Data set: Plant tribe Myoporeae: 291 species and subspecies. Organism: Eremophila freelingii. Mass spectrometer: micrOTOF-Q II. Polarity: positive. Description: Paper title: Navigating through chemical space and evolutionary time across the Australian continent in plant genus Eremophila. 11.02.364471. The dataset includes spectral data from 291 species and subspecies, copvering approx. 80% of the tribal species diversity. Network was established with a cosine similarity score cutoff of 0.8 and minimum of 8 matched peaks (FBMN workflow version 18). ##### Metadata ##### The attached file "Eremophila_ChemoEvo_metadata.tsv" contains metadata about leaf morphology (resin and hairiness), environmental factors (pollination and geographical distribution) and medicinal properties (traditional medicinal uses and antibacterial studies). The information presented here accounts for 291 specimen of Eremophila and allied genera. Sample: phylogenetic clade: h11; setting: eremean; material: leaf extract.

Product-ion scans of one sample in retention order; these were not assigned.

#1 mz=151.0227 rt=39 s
mass/charge: 66.017 67.015 68.017 68.981 69.981 70.980 82.013 86.992 87.995 88.991 96.988 100.027 110.010 111.009 128.020
RelativeIntensity: 0.258 0.035 0.065 1.000 0.091 0.129 0.162 0.167 0.080 0.054 0.116 0.055 0.251 0.050 0.210

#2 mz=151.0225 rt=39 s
mass/charge: 66.018 67.020 68.017 68.981 69.984 70.979 82.013 82.973 83.015 84.011 84.959 86.991 87.994 88.990 96.991 100.025 110.008 111.010 112.007 128.018 129.019 130.016
RelativeIntensity: 0.261 0.074 0.039 1.000 0.117 0.123 0.257 0.029 0.028 0.036 0.049 0.284 0.063 0.051 0.090 0.037 0.499 0.098 0.045 0.252 0.072 0.048

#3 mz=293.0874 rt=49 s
mass/charge: 69.033 73.028 85.028 86.094 97.029 98.981 114.128 120.025 132.139 133.139 140.028 141.028 148.035 156.041 171.038 180.045 193.052 202.061 221.032
RelativeIntensity: 0.171 0.072 0.246 0.072 0.133 0.055 0.096 0.102 1.000 0.073 0.066 0.072 0.061 0.082 0.080 0.055 0.173 0.373 0.062

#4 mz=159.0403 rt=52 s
mass/charge: 61.039 70.068 73.039 81.068 96.078 98.097 99.101
RelativeIntensity: 0.160 0.119 0.099 0.069 0.057 1.000 0.061

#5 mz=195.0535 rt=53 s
mass/charge: 55.018 77.038 78.043 79.053 81.030 81.069 91.054 92.057 93.070 94.072 95.049 103.056 104.058 105.045 105.071 106.076 107.047 121.065 121.149 122.069 131.054 132.054 137.061 143.053 149.060 149.098 159.042 165.099
RelativeIntensity: 0.034 0.525 0.063 0.185 0.075 0.140 0.581 0.029 0.341 0.034 0.083 0.205 0.075 0.099 0.069 0.028 0.039 1.000 0.029 0.058 0.038 0.029 0.072 0.037 0.202 0.045 0.041 0.028

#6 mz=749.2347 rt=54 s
mass/charge: 149.060 163.061 167.072 177.054 195.065 196.070 213.076 214.079 357.121 375.128
RelativeIntensity: 0.052 0.031 0.063 0.109 1.000 0.079 0.749 0.093 0.035 0.023

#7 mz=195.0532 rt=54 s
mass/charge: 65.037 77.039 78.043 79.054 81.033 81.070 91.054 92.058 93.070 94.073 95.050 103.055 104.054 105.045 105.069 107.048 120.054 121.031 121.066 122.067 122.105 131.043 132.053 133.066 137.061 149.059 150.062 177.085
RelativeIntensity: 0.030 0.363 0.034 0.096 0.069 0.184 0.541 0.021 0.392 0.032 0.070 0.222 0.023 0.043 0.062 0.046 0.029 0.031 1.000 0.128 0.023 0.041 0.033 0.055 0.025 0.231 0.041 0.024

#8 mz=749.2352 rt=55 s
mass/charge: 149.060 163.059 167.071 177.055 195.065 196.070 197.078 213.076 214.080 215.088 357.119 375.130
RelativeIntensity: 0.088 0.030 0.069 0.108 1.000 0.096 0.021 0.763 0.095 0.021 0.045 0.027

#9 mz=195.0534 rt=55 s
mass/charge: 53.039 71.012 77.038 78.044 79.053 81.035 81.070 83.007 91.055 92.060 93.069 94.071 95.048 102.044 103.055 104.057 105.043 105.070 107.051 121.066 122.071 123.068 131.048 131.077 133.072 149.062 150.068 159.054
RelativeIntensity: 0.027 0.039 0.451 0.052 0.109 0.061 0.065 0.026 0.418 0.026 0.437 0.048 0.144 0.029 0.212 0.023 0.081 0.063 0.045 1.000 0.098 0.030 0.063 0.034 0.029 0.204 0.023 0.022

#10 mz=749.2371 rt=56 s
mass/charge: 149.060 163.062 167.071 177.056 195.066 196.070 197.075 213.077 214.080 339.110 357.118 375.133
RelativeIntensity: 0.075 0.033 0.055 0.110 1.000 0.117 0.024 0.817 0.091 0.022 0.030 0.020

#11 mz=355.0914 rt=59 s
mass/charge: 81.070 121.065 135.044 145.025 146.039 149.058 163.039 164.040 177.056 177.092 181.056 184.092 195.063
RelativeIntensity: 0.030 0.068 0.055 0.030 0.022 0.089 1.000 0.150 0.166 0.048 0.025 0.020 0.133

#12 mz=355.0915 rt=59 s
mass/charge: 93.069 121.066 135.042 145.025 149.061 163.039 164.044 177.054 195.069
RelativeIntensity: 0.028 0.041 0.022 0.036 0.123 1.000 0.121 0.056 0.116

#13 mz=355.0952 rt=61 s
mass/charge: 111.042 121.062 135.040 145.025 149.061 163.039 164.044 177.053 195.062
RelativeIntensity: 0.032 0.033 0.077 0.042 0.093 1.000 0.088 0.122 0.103

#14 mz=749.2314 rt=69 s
mass/charge: 149.059 177.056 195.066 196.069 213.077 214.078 262.080 357.118 375.129 377.150
RelativeIntensity: 0.045 0.116 1.000 0.119 0.930 0.147 0.030 0.050 0.067 0.033

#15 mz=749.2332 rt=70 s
mass/charge: 121.064 149.064 163.061 167.072 177.057 195.065 196.067 197.072 213.076 214.080 325.108 339.109 357.114 358.119 375.121
RelativeIntensity: 0.022 0.102 0.038 0.123 0.099 1.000 0.109 0.024 0.854 0.103 0.036 0.035 0.059 0.024 0.032

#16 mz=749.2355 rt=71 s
mass/charge: 149.064 163.059 167.071 177.054 195.066 195.153 196.066 213.074 214.077 325.111 339.098 357.117 358.126 375.127
RelativeIntensity: 0.066 0.050 0.096 0.149 1.000 0.025 0.163 0.935 0.106 0.043 0.046 0.060 0.021 0.049

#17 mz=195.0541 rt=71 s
mass/charge: 65.051 77.038 79.054 81.032 81.070 91.055 92.059 93.070 94.074 95.047 103.053 105.045 105.074 107.049 121.066 122.070 131.042 134.033 135.044 149.059
RelativeIntensity: 0.047 0.415 0.107 0.077 0.173 0.592 0.077 0.556 0.062 0.081 0.298 0.074 0.048 0.077 1.000 0.109 0.048 0.070 0.045 0.237

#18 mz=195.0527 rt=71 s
mass/charge: 53.038 66.047 77.038 79.054 81.031 81.071 91.054 92.063 93.070 95.048 103.053 105.043 105.072 107.052 121.065 122.066 131.051 149.057
RelativeIntensity: 0.068 0.041 0.461 0.109 0.068 0.119 0.513 0.053 0.427 0.036 0.217 0.059 0.102 0.051 1.000 0.047 0.061 0.208

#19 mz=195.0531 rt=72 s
mass/charge: 77.039 78.053 79.055 81.034 81.070 91.054 92.058 93.071 94.072 95.053 96.053 103.055 105.045 105.068 121.064 122.068 131.049 134.032 149.059 149.167 177.058
RelativeIntensity: 0.493 0.032 0.147 0.077 0.076 0.527 0.031 0.233 0.028 0.051 0.035 0.170 0.054 0.072 1.000 0.066 0.056 0.026 0.257 0.036 0.043

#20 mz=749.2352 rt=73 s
mass/charge: 121.064 149.063 163.058 167.069 177.055 195.066 196.068 213.077 214.080 325.120 339.106 357.118 375.130
RelativeIntensity: 0.020 0.049 0.022 0.081 0.108 1.000 0.077 0.828 0.089 0.029 0.028 0.031 0.028

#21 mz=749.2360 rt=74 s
mass/charge: 121.062 149.059 163.060 167.070 177.055 195.066 196.069 213.076 214.081 215.091 339.108 357.117 375.130
RelativeIntensity: 0.021 0.092 0.032 0.061 0.110 1.000 0.130 0.940 0.076 0.024 0.023 0.037 0.035

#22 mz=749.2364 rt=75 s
mass/charge: 149.060 163.062 167.071 177.056 195.066 196.071 213.076 214.080 357.117 375.123
RelativeIntensity: 0.098 0.022 0.060 0.101 1.000 0.086 0.800 0.085 0.034 0.035

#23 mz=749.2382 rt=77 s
mass/charge: 149.061 163.059 167.070 177.056 195.066 196.069 213.076 214.079 325.111 339.103 357.120 375.129
RelativeIntensity: 0.086 0.028 0.068 0.107 1.000 0.110 0.870 0.085 0.022 0.026 0.030 0.027

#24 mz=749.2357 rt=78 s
mass/charge: 149.060 163.059 167.071 177.055 195.066 196.070 213.076 214.080 339.108 357.123 375.128
RelativeIntensity: 0.098 0.029 0.057 0.098 1.000 0.094 0.839 0.114 0.027 0.040 0.029

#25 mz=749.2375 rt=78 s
mass/charge: 149.059 163.061 167.068 177.056 195.066 196.069 213.076 214.079 339.107 357.118 375.128
RelativeIntensity: 0.058 0.025 0.054 0.104 1.000 0.122 0.810 0.094 0.021 0.037 0.033

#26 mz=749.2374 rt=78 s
mass/charge: 149.060 163.059 167.069 177.056 195.066 196.068 213.076 214.079 339.107 357.115 375.130
RelativeIntensity: 0.087 0.038 0.056 0.112 1.000 0.117 0.885 0.098 0.028 0.041 0.032

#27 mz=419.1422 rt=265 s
mass/charge: 81.068 109.072 133.074 136.082 151.075 161.058 169.087 179.070 180.071 197.082 198.084 239.090 257.100
RelativeIntensity: 0.129 0.064 0.117 0.045 0.445 0.198 0.092 1.000 0.113 0.985 0.098 0.146 0.067

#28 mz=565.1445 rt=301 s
mass/charge: 325.073 337.064 355.084 379.080 391.073 397.088 409.089 410.097 415.095 427.102 428.106 439.096 445.115 451.105 457.111 469.113 470.114 475.128 481.112 482.123 493.117 499.129 511.121 512.116 529.131 530.137 547.144 565.149
RelativeIntensity: 0.240 0.090 0.117 0.243 0.156 0.183 0.579 0.193 0.093 1.000 0.176 0.116 0.269 0.096 0.204 0.307 0.089 0.093 0.317 0.091 0.203 0.337 0.415 0.168 0.534 0.315 0.385 0.172

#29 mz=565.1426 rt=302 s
mass/charge: 325.066 379.080 391.082 397.091 409.094 410.099 415.122 427.105 428.108 439.096 445.112 451.103 457.109 463.087 469.106 469.134 475.099 481.112 493.111 499.120 511.121 512.136 529.129 529.206 530.136 547.143 548.138 565.151
RelativeIntensity: 0.283 0.345 0.232 0.244 0.641 0.364 0.172 1.000 0.259 0.153 0.355 0.193 0.337 0.145 0.148 0.175 0.154 0.350 0.191 0.508 0.865 0.203 0.744 0.139 0.260 0.573 0.151 0.201

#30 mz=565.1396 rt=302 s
mass/charge: 325.072 337.076 355.075 379.087 397.089 409.092 410.113 415.093 427.101 428.103 439.107 445.108 451.108 457.110 469.112 470.121 475.123 481.110 493.110 494.111 499.136 500.122 511.128 512.127 529.133 530.117 547.153 548.165
RelativeIntensity: 0.156 0.091 0.153 0.288 0.216 0.688 0.205 0.093 1.000 0.280 0.105 0.299 0.146 0.377 0.162 0.127 0.123 0.256 0.143 0.137 0.183 0.108 0.639 0.256 0.595 0.141 0.462 0.125

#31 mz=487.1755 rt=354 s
mass/charge: 145.027 163.037 177.056 178.058 321.111 339.107 378.997
RelativeIntensity: 0.077 0.037 1.000 0.136 0.036 0.133 0.040

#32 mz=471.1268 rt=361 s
mass/charge: 71.049 75.048 85.028 86.031 129.053 145.029 147.065 163.039 164.045 177.078 181.048 182.055 207.064 217.055 325.091 326.099
RelativeIntensity: 0.360 0.034 0.337 0.029 0.325 0.031 0.110 1.000 0.090 0.029 0.052 0.032 0.041 0.030 0.105 0.034

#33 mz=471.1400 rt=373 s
mass/charge: 71.050 85.032 87.091 121.098 127.038 129.074 137.094 163.041 164.041 164.143 225.150 231.066 255.046
RelativeIntensity: 0.129 0.113 0.047 0.049 0.092 0.049 0.070 1.000 0.105 0.042 0.086 0.046 0.062

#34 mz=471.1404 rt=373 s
mass/charge: 71.048 72.054 85.029 97.026 127.035 135.058 145.020 163.039 164.043 193.073 225.156
RelativeIntensity: 0.048 0.062 0.133 0.046 0.103 0.049 0.048 1.000 0.141 0.062 0.052

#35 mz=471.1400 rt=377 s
mass/charge: 69.038 71.050 85.030 109.028 147.062 163.040 164.046 177.042 181.041 211.184 225.148 283.098 290.083 325.084
RelativeIntensity: 0.038 0.070 0.102 0.040 0.042 1.000 0.113 0.033 0.035 0.036 0.117 0.038 0.031 0.033

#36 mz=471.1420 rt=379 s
mass/charge: 69.036 71.049 81.035 85.029 89.056 127.038 129.054 145.018 163.040 164.044 165.045 181.044 225.149 273.085 316.076 325.105
RelativeIntensity: 0.035 0.027 0.038 0.111 0.025 0.027 0.032 0.026 1.000 0.126 0.026 0.028 0.167 0.026 0.025 0.029

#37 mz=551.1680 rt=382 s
mass/charge: 120.060 145.026 177.055 178.060 195.064 321.090 339.104 339.153 459.127
RelativeIntensity: 0.022 0.050 1.000 0.107 0.044 0.083 0.119 0.073 0.021

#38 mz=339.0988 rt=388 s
mass/charge: 69.069 85.029 95.088 117.034 145.029 149.091 151.077 161.097 161.128 165.144 167.095 177.056 178.061 195.066
RelativeIntensity: 0.063 0.065 0.048 0.113 0.247 0.107 0.048 0.055 0.056 0.049 0.054 1.000 0.131 0.049

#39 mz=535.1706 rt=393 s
mass/charge: 95.047 137.067 145.030 151.073 163.036 167.070 177.056 177.126 178.060 179.071 180.067 195.063 207.068 319.233 321.101 322.089 322.131 339.106 340.113
RelativeIntensity: 0.024 0.022 0.034 0.030 0.038 0.033 1.000 0.033 0.131 0.109 0.037 0.033 0.029 0.024 0.059 0.032 0.023 0.174 0.030

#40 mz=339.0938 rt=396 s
mass/charge: 69.034 81.033 83.085 85.029 89.038 93.069 95.088 105.061 109.024 117.034 121.098 127.033 135.115 145.027 147.118 177.054 178.069 189.131 207.135 302.230 319.266 321.095
RelativeIntensity: 0.042 0.084 0.036 0.110 0.046 0.048 0.043 0.035 0.041 0.061 0.041 0.034 0.068 0.267 0.052 1.000 0.066 0.042 0.038 0.042 0.042 0.046

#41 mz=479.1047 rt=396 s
mass/charge: 85.027 86.032 109.030 127.039 145.049 163.039 165.089 317.066 318.071 319.089
RelativeIntensity: 0.143 0.038 0.036 0.041 0.059 0.034 0.029 1.000 0.246 0.041

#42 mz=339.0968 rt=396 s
mass/charge: 81.032 81.069 82.034 83.082 85.028 85.064 93.069 95.086 99.049 107.085 109.026 109.070 109.102 111.096 117.037 119.089 121.097 123.118 145.030 146.028 147.122 149.061 177.056 178.063 185.150 209.149 232.126 321.096
RelativeIntensity: 0.159 0.099 0.048 0.068 0.066 0.051 0.066 0.044 0.043 0.048 0.076 0.053 0.045 0.041 0.060 0.072 0.046 0.063 0.441 0.093 0.057 0.049 1.000 0.194 0.058 0.047 0.057 0.041

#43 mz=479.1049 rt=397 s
mass/charge: 69.035 71.050 81.033 85.028 91.042 99.045 127.036 145.049 163.038 317.066 317.204 318.068 319.086
RelativeIntensity: 0.037 0.025 0.021 0.151 0.027 0.027 0.046 0.040 0.027 1.000 0.043 0.151 0.026

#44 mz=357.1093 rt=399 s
mass/charge: 81.034 107.090 127.037 145.032 163.075 174.092 175.108 177.057 178.056 206.186 207.187 275.169 311.121
RelativeIntensity: 0.129 0.077 0.079 0.208 0.068 0.052 0.052 1.000 0.145 0.053 0.064 0.067 0.084

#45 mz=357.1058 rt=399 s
mass/charge: 117.037 119.085 145.028 146.034 147.089 147.119 157.075 159.133 161.087 177.057 177.127 178.060 195.231 233.098 260.221 277.193
RelativeIntensity: 0.052 0.062 0.165 0.044 0.049 0.074 0.055 0.068 0.060 1.000 0.053 0.142 0.062 0.058 0.044 0.054

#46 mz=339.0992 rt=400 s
mass/charge: 69.037 81.033 84.055 85.031 95.084 99.043 109.033 117.042 119.097 145.031 146.032 147.117 161.127 177.056 178.059 195.093
RelativeIntensity: 0.050 0.102 0.026 0.054 0.043 0.054 0.057 0.047 0.026 0.346 0.084 0.032 0.051 1.000 0.121 0.028

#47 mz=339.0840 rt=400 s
mass/charge: 79.052 81.035 85.031 91.055 93.072 97.125 99.043 101.021 117.030 121.118 145.028 146.034 149.060 157.102 177.055 178.061 179.074 199.176 287.127 321.113
RelativeIntensity: 0.034 0.061 0.063 0.053 0.051 0.044 0.041 0.064 0.113 0.033 0.337 0.042 0.051 0.037 1.000 0.111 0.034 0.038 0.034 0.043

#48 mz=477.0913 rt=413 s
mass/charge: 97.037 163.036 177.053 181.089 189.045 191.082 210.135 301.071 302.064
RelativeIntensity: 0.056 0.180 0.221 0.058 0.052 0.061 0.053 1.000 0.159

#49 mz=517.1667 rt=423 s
mass/charge: 145.037 147.041 163.042 170.057 177.054 178.062 179.071 311.111 312.172 321.094 327.127 339.098 355.119 356.121
RelativeIntensity: 0.060 0.124 0.109 0.049 1.000 0.078 0.116 0.049 0.047 0.098 0.090 0.079 0.276 0.046

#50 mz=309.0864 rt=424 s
mass/charge: 89.043 117.033 135.040 135.156 145.030 163.040 164.045 175.192
RelativeIntensity: 0.055 0.062 0.126 0.052 0.114 1.000 0.083 0.052

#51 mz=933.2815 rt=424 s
mass/charge: 163.038 239.097 309.096 310.098 319.180 325.081 326.147 455.153
RelativeIntensity: 0.437 0.057 1.000 0.185 0.045 0.161 0.046 0.139
